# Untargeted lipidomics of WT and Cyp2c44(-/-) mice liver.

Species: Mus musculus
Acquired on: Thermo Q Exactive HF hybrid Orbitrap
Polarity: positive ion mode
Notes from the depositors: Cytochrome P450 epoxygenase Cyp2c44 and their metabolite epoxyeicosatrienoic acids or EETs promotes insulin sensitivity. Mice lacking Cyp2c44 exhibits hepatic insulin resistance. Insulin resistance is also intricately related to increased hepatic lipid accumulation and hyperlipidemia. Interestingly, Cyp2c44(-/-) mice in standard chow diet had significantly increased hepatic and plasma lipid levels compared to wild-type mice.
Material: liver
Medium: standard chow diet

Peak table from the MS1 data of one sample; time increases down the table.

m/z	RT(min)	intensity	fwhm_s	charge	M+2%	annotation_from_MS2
908.7713	9.89	2.7e7	8	1	-	TG 55:7, C58H98O6 [M+NH4]+
832.7398	9.89	1.9e7	5	1	16	TG 49:3, C52H94O6 [M+NH4]+
896.7711	9.90	8.5e8	9	1	-	TG 54:6, C57H98O6 [M+NH4]+
858.7561	9.90	5.5e7	5	1	18	TG 51:4, C54H96O6 [M+NH4]+
934.7864	9.90	2.7e7	5	1	-	TG 57:8, C60H100O6 [M+NH4]+
973.8032	9.92	4.3e7	12	1	-
898.7857	9.93	6.9e8	9	1	-	TG 54:5, C57H100O6 [M+NH4]+
846.7564	9.95	1.9e8	6	1	-
872.7720	9.97	1.2e9	6	1	-
820.7400	9.97	5.0e7	6	1	-	TG 48:2, C51H94O6 [M+NH4]+
910.7854	10.00	1.3e7	11	1	-
924.8009	10.02	6.0e8	5	1	-
950.8149	10.02	1.4e8	6	1	-	TG 58:7, C61H104O6 [M+NH4]+
860.7722	10.02	1.2e8	4	1	20
886.7873	10.02	9.6e7	4	1	19	TG 53:4, C56H100O6 [M+NH4]+
834.7560	10.02	3.7e7	4	1	19	C52H100NO6+
936.8020	10.02	2.3e7	4	1	-
976.8318	10.02	2.2e7	6	1	-
912.8013	10.02	1.6e7	4	1	-	TG 55:5, C58H102O6 [M+NH4]+
900.8012	10.05	6.1e8	6	1	-
874.7875	10.08	1.2e9	6	1	-
829.8002	10.08	1.1e7	6	1	19
848.7723	10.10	4.6e8	6	1	-	TG 50:2, C53H98O6 [M+NH4]+
822.7559	10.10	3.6e7	5	1	18	TG 48:1, C51H96O6 [M+NH4]+
952.8318	10.11	8.1e7	5	1	-
714.6192	10.11	2.8e7	4	1	15	CE 22:6, C49H76O2 [M+NH4]+
926.8176	10.13	3.5e8	4	1	-	C59H108NO6+
888.8025	10.13	2.0e8	4	1	21	TG 53:3, C56H102O6 [M+NH4]+
862.7879	10.13	1.7e8	4	1	18
836.7718	10.13	3.9e7	4	1	20
914.8179	10.13	3.3e7	4	1	27	TG 55:4, C58H104O6 [M+NH4]+
978.8476	10.13	1.6e7	6	1	-	TG 60:7, C63H108O6 [M+NH4]+
778.7650	10.15	1.0e7	4	1	-	C50H96O4 [M+NH4]+
902.8176	10.17	6.7e8	5	1	-	TG 54:3, C57H104O6 [M+NH4]+
876.8030	10.18	1.3e9	6	1	20	TG 52:2, C55H102O6 [M+NH4]+
219.1964	10.18	9.9e6	5	-	-
850.7879	10.22	4.9e8	5	1	18
824.7718	10.24	8.0e7	5	1	18
916.8336	10.24	4.5e7	4	1	-
954.8477	10.24	3.8e7	4	1	-	TG 58:5, C61H108O6 [M+NH4]+
